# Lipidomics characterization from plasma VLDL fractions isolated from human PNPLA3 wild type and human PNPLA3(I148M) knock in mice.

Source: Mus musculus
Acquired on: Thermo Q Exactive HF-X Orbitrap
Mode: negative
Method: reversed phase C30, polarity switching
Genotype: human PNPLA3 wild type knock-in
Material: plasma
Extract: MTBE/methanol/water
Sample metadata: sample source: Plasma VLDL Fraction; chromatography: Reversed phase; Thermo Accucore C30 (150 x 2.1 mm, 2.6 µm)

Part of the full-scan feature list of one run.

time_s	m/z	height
1252	468.897	5.1e4
1253	586.838	1.4e5
1253	568.892	1.1e5
1253	202.918	1.1e5
1253	249.116	1.1e5
1253	262.124	9.7e4
1253	458.895	9.3e4
1253	331.113	8.7e4
1253	486.953	8.5e4
1253	588.835	8.2e4
1253	542.856	7.5e4
1253	514.455	7.2e4
1253	582.881	6.0e4
1253	357.225	5.5e4
1254	249.023	1.1e5
1254	506.873	7.7e4
1254	604.851	6.9e4
1255	702.588	8.2e4
1255	400.910	7.4e4
1255	578.870	7.0e4
1256	536.929	1.1e5
1256	362.876	8.9e4
1256	221.154	7.1e4
1256	557.918	6.6e4
1257	471.404	8.0e4
1258	552.545	5.8e4
1259	522.912	9.7e4
1259	606.849	1.1e5
1259	793.631	8.6e4
1259	719.587	7.5e4
1259	485.162	6.4e4
1260	622.861	8.4e4
1260	343.174	5.2e4
1261	731.622	1.0e5
1261	385.135	7.0e4
1261	618.868	6.6e4
1261	505.904	5.4e4
1262	249.119	9.5e4
1262	208.049	7.4e4
1263	367.907	1.2e5
1263	756.945	1.1e5
1264	346.872	2.0e5
1264	348.870	1.2e5
1264	307.109	8.2e4
1264	763.606	8.1e4
1265	315.143	9.4e4
1265	608.846	9.3e4
1265	604.851	8.2e4
1265	536.929	7.8e4
1265	268.908	6.1e4
1266	248.932	6.8e4
1267	247.984	7.7e4
1267	301.526	6.9e4
1267	838.949	8.8e4
1268	623.599	1.1e5
1268	300.976	1.0e5
1269	212.911	1.3e5
1269	372.127	1.0e5
1269	247.094	9.3e4
1269	397.369	8.7e4
1269	362.876	7.8e4
1269	385.135	7.3e4
1271	690.956	2.0e5
1271	852.964	1.8e5
1271	257.939	9.7e4
1271	653.609	8.1e4
1271	594.592	8.0e4
1271	511.474	7.8e4
1271	508.869	6.8e4
1271	426.985	6.8e4
1272	224.814	1.6e5
1272	204.970	1.4e5
1272	250.159	1.1e5
1272	212.988	9.9e4
1272	237.088	9.4e4
1272	219.098	8.3e4
1273	579.573	1.3e5
1273	285.967	1.2e5
1273	248.828	1.2e5
1273	247.795	1.1e5
1273	508.894	1.1e5
1273	548.883	9.4e4
1273	282.087	9.1e4
1273	227.093	7.9e4
1273	540.834	7.0e4
1274	550.880	2.0e5
1274	668.628	1.3e5
1274	221.154	1.1e5
1274	362.941	1.1e5
1274	566.893	9.4e4
1274	375.164	8.5e4
1274	246.121	8.4e4
1274	249.219	8.0e4
1274	401.925	7.1e4
1274	582.882	7.1e4
1274	294.179	1.4e5
1274	346.997	1.2e5
1274	506.873	1.1e5
1274	510.882	1.1e5
1274	249.117	1.0e5
1274	243.103	9.3e4
1274	276.104	9.0e4
1274	492.856	8.9e4
1274	301.077	8.9e4
1274	213.099	8.7e4
1274	625.577	8.2e4
1275	656.886	1.7e5
1275	421.942	1.4e5
1275	236.106	1.3e5
1275	494.853	1.3e5
1275	262.990	1.2e5
1275	342.054	9.8e4
1275	542.855	9.4e4
1275	253.089	8.8e4
1276	413.091	2.1e5
1276	385.939	1.7e5
1276	442.895	1.6e5
1276	500.906	1.4e5
1276	236.930	1.4e5
1276	274.977	1.1e5
1276	304.127	1.1e5
1276	333.938	1.1e5
1276	595.569	9.7e4
1276	556.872	9.1e4
1276	696.659	8.6e4
1276	384.921	8.3e4
1276	303.132	7.9e4
1276	507.876	7.8e4
1276	715.614	7.4e4
1277	399.960	1.5e5
1277	593.589	1.5e5
1277	314.109	1.3e5
1277	472.936	1.3e5
1277	371.902	1.2e5
1277	458.895	1.1e5
1277	514.894	1.0e5
1277	486.952	9.7e4
1277	456.898	9.1e4
1277	535.936	8.7e4
1277	469.914	8.7e4
1277	247.094	8.6e4
1277	567.537	8.2e4
1277	486.424	7.4e4
1277	557.918	5.6e4
1278	772.958	1.9e5
1278	467.948	1.5e5
1278	457.389	1.4e5
1278	278.111	1.2e5
1278	588.836	1.0e5
1278	854.962	9.2e4
1278	267.010	8.9e4
1278	522.911	8.8e4
1278	262.124	8.6e4
1278	470.913	8.1e4
1278	266.910	7.9e4
1278	402.985	6.0e4
1279	554.874	2.1e5
1279	374.907	1.8e5
1279	482.958	1.7e5
1279	428.102	1.5e5
1279	466.945	1.4e5
1279	514.921	1.2e5
1279	490.859	1.1e5
1279	471.405	1.0e5
1279	426.951	1.0e5
1280	224.816	1.4e5
1280	594.964	1.1e5
1280	731.623	9.6e4
1280	570.890	1.3e5
1280	308.916	7.0e4
1280	341.108	6.9e4
1280	534.931	6.2e4
1282	584.907	9.3e4
1282	286.116	7.6e4
1282	574.884	7.5e4
1282	258.122	6.3e4
1283	498.785	1.1e5
1283	367.907	9.1e4
1283	635.636	8.5e4
1283	840.946	7.5e4
1283	539.505	7.0e4
1284	243.060	1.0e5
1284	654.825	6.1e4
1285	262.075	1.4e5
1285	606.849	1.3e5
1285	719.588	1.2e5
1286	622.862	1.1e5
1287	572.888	1.5e5
1287	623.600	8.8e4
1288	756.946	1.2e5
1288	361.149	8.1e4
1288	227.115	6.9e4
1288	241.095	1.1e5
1288	737.582	1.0e5
1288	649.651	6.7e4
1289	651.630	1.0e5
1289	219.098	9.8e4
1289	262.990	7.9e4
1290	224.812	1.5e5
1290	496.483	5.1e4
